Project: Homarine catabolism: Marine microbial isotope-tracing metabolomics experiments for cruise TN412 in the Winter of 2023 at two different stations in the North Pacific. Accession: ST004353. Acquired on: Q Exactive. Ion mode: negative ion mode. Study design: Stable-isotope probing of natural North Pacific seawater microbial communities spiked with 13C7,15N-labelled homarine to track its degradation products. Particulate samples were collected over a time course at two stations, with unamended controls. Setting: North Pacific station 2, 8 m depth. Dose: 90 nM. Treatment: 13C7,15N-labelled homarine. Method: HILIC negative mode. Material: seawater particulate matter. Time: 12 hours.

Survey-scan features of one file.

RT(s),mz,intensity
1469,176.082,4.7e4
1470,232.084,8.5e4
1470,90.018,8.2e4
1470,130.014,7.9e4
1470,406.859,7.8e4
1470,353.877,7.2e4
1470,169.025,5.9e4
1470,131.045,5.5e4
1470,197.068,4.9e4
1470,162.078,4.1e4
1471,87.044,2.5e5
1471,115.039,1.5e5
1471,128.045,7.3e4
1471,439.844,6.4e4
1471,292.906,5.4e4
1471,102.055,8.2e4
1471,218.068,7.8e4
1471,61.027,7.2e4
1471,83.032,7.0e4
1471,159.040,6.9e4
1471,565.804,5.8e4
1471,492.827,5.8e4
1471,146.054,5.7e4
1471,163.025,5.6e4
1473,162.030,1.5e5
1473,96.019,1.5e5
1473,195.052,1.1e5
1473,96.032,9.9e4
1473,163.051,8.9e4
1473,235.084,5.3e4
1473,512.823,5.0e4
1473,219.052,5.0e4
1473,132.029,4.8e4
1473,157.011,4.4e4
1473,165.030,1.1e5
1473,183.041,5.4e4
1473,76.969,5.3e4
1473,114.985,4.4e4
1474,568.813,9.3e4
1474,80.013,8.7e4
1474,142.061,7.0e4
1474,99.008,6.9e4
1474,142.025,6.4e4
1474,80.024,5.9e4
1474,598.793,5.7e4
1474,161.083,5.5e4
1475,129.091,1.4e5
1475,115.050,1.3e5
1475,171.138,8.0e4
1475,63.999,6.0e4
1475,470.837,5.8e4
1475,120.027,5.5e4
1476,140.965,3.9e5
1476,106.016,7.7e4
1476,144.029,7.4e4
1476,103.029,6.2e4
1476,151.014,6.0e4
1476,204.089,5.8e4
1477,93.045,1.1e5
1477,92.013,1.0e5
1477,108.027,7.9e4
1477,206.068,7.7e4
1477,182.955,7.6e4
1477,77.013,7.3e4
1477,223.083,6.5e4
1477,233.068,6.3e4
1477,84.021,5.6e4
1477,112.027,4.8e4
1478,222.915,4.6e5
1478,101.060,2.1e5
1478,128.034,1.9e5
1478,71.013,1.7e5
1478,83.000,8.8e4
1478,138.038,6.2e4
1478,126.066,6.2e4
1478,88.039,6.2e4
1479,246.930,4.4e5
1479,61.017,2.5e5
1479,121.029,2.1e5
1479,196.935,1.3e5
1479,248.927,8.5e4
1479,84.044,6.1e4
1480,214.080,1.2e5
1480,142.962,6.5e4
1481,312.903,2.4e5
1481,286.923,2.0e5
1481,151.025,8.2e4
1482,262.908,3.4e5
1482,92.049,1.4e5
1482,189.041,8.7e4
1482,258.909,8.5e4
1483,352.894,2.8e5
1483,434.844,1.8e5
1484,283.906,1.8e5
1484,207.052,9.3e4
1484,61.027,8.9e4
1484,357.885,8.0e4
1485,72.008,4.1e5
1485,143.107,2.6e5
1485,250.920,2.4e5
1485,101.023,1.6e5
1485,136.014,1.2e5
1485,154.025,1.1e5
1486,85.040,2.7e5
1486,394.851,2.1e5
1486,188.057,1.9e5
1486,123.030,1.4e5
1486,61.988,1.2e5
1486,226.889,9.5e4
1487,139.014,1.6e5
1487,138.019,1.4e5
1487,357.386,1.2e5
1488,157.123,1.9e5
1488,142.040,1.3e5
1488,524.830,1.2e5
1488,185.971,1.1e5
1488,124.971,1.9e5
1488,132.019,1.6e5
1488,112.050,1.2e5
1489,117.020,1.7e5
1489,496.337,1.4e5
1490,226.054,2.1e5
1490,129.091,1.4e5
1491,101.034,2.9e5
1491,442.852,2.3e5
1491,203.057,2.2e5
1491,69.016,2.1e5
1491,402.884,2.1e5
1491,127.014,1.9e5
1491,147.030,1.9e5
1491,96.056,1.8e5
1491,151.062,1.7e5
1491,207.953,1.6e5
1491,261.918,1.4e5
1492,652.816,2.9e5
1492,418.866,2.4e5
1492,177.041,1.6e5
1492,124.022,1.4e5
1493,462.868,1.9e5
1494,548.818,3.7e5
1494,100.039,3.0e5
1494,168.041,2.9e5
1494,115.014,2.9e5
1494,128.034,2.0e5
1494,123.978,1.4e5
1495,116.034,2.0e5
1495,226.887,1.4e5
1497,87.008,2.6e5
